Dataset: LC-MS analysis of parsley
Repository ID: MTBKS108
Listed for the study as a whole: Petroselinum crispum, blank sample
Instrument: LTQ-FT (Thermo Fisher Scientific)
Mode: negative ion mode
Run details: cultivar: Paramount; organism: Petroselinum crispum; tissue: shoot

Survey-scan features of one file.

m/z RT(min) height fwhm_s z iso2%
564.280 56.33 3.8e4 39 - -
527.076 56.33 3.8e4 41 - -
345.495 56.33 3.7e4 21 - -
921.314 56.33 3.4e4 9 - -
1114.806 56.33 3.1e4 12 - -
847.075 56.37 1.0e5 44 - -
483.724 56.37 7.9e4 42 - -
482.104 56.37 7.2e4 46 - -
1114.698 56.37 6.0e4 29 - -
557.103 56.37 5.7e4 35 - -
1117.774 56.37 5.7e4 28 - -
1115.091 56.37 5.5e4 26 3 -
1106.121 56.37 5.1e4 24 - -
1115.031 56.37 4.7e4 25 3 -
561.637 56.37 4.6e4 44 - -
749.430 56.37 4.4e4 42 - -
750.994 56.37 4.3e4 41 - -
1114.941 56.37 3.8e4 21 2 -
557.272 56.37 3.7e4 25 - -
450.226 56.37 3.7e4 30 - -
1116.533 56.37 2.8e4 21 - -
561.783 56.37 2.7e4 27 - -
1114.911 56.37 2.6e4 21 - -
1115.582 56.37 2.4e4 23 2 -
1114.777 56.37 2.3e4 25 3 -
1117.345 56.37 2.2e4 26 - -
481.137 56.41 1.2e5 44 - -
846.079 56.41 7.9e4 44 - -
615.796 56.41 7.2e4 46 - -
841.134 56.41 7.2e4 33 - -
1124.563 56.41 5.9e4 27 - -
1115.061 56.41 5.8e4 21 3 -
560.762 56.41 5.6e4 37 - -
1114.266 56.41 5.6e4 21 - -
1115.047 56.41 5.3e4 28 3 -
1116.156 56.41 5.2e4 21 1 -
1126.909 56.41 4.9e4 28 - -
745.547 56.41 4.9e4 39 - -
844.095 56.41 4.7e4 37 - -
1116.392 56.41 4.7e4 26 - -
1103.861 56.41 4.3e4 21 - -
448.542 56.41 4.2e4 37 - -
1116.428 56.41 3.9e4 23 - -
1125.583 56.41 3.7e4 24 - -
1116.489 56.41 3.7e4 24 - -
520.843 56.41 3.5e4 32 - -
557.069 56.41 3.3e4 31 - -
1114.852 56.41 3.1e4 24 - -
1113.261 56.41 3.1e4 21 - -
557.090 56.41 3.1e4 29 - -
559.441 56.41 2.9e4 31 - -
1115.542 56.41 2.9e4 17 2 -
1114.881 56.41 2.7e4 27 - -
560.020 56.41 2.6e4 36 - -
1114.673 56.41 2.4e4 19 3 -
516.852 56.41 2.4e4 25 - -
557.022 56.41 2.3e4 16 - -
614.183 56.45 1.2e5 33 - -
690.954 56.45 1.0e5 29 - -
552.762 56.45 8.9e4 14 - -
845.086 56.45 8.1e4 35 - -
223.262 56.45 8.0e4 26 - -
789.658 56.45 7.9e4 16 - -
674.488 56.45 7.8e4 39 - -
1116.347 56.45 7.3e4 28 1 -
480.494 56.45 6.9e4 42 - -
518.093 56.45 6.3e4 46 - -
517.348 56.45 5.4e4 46 - -
840.152 56.45 4.9e4 44 - -
345.479 56.45 4.7e4 16 - -
1115.503 56.45 4.7e4 24 3 -
480.174 56.45 4.7e4 44 - -
1395.276 56.45 4.7e4 21 - -
502.515 56.45 4.7e4 33 - -
559.889 56.45 4.4e4 37 - -
1114.986 56.45 4.3e4 24 2 -
368.510 56.45 4.1e4 20 - -
557.161 56.45 4.1e4 33 - -
1114.926 56.45 3.8e4 26 2 -
1116.443 56.45 3.5e4 18 - -
557.094 56.45 3.5e4 33 - -
1114.955 56.45 3.5e4 25 2 -
371.537 56.45 3.5e4 19 - -
425.205 56.45 3.4e4 12 - -
325.157 56.45 3.2e4 14 - -
537.577 56.45 3.2e4 26 - -
1116.549 56.45 3.2e4 26 - -
449.382 56.45 3.1e4 48 - -
554.839 56.45 2.7e4 35 - -
563.249 56.45 2.7e4 33 - -
557.108 56.49 1.2e5 31 - -
610.572 56.49 9.4e4 46 - -
839.172 56.49 9.3e4 44 - -
111.428 56.49 7.6e4 35 - -
557.152 56.49 6.6e4 35 - -
557.156 56.49 4.6e4 38 - -
1114.972 56.49 4.3e4 24 2 -
517.596 56.49 4.1e4 39 - -
1116.411 56.49 4.0e4 24 - -
557.087 56.49 2.9e4 35 - -
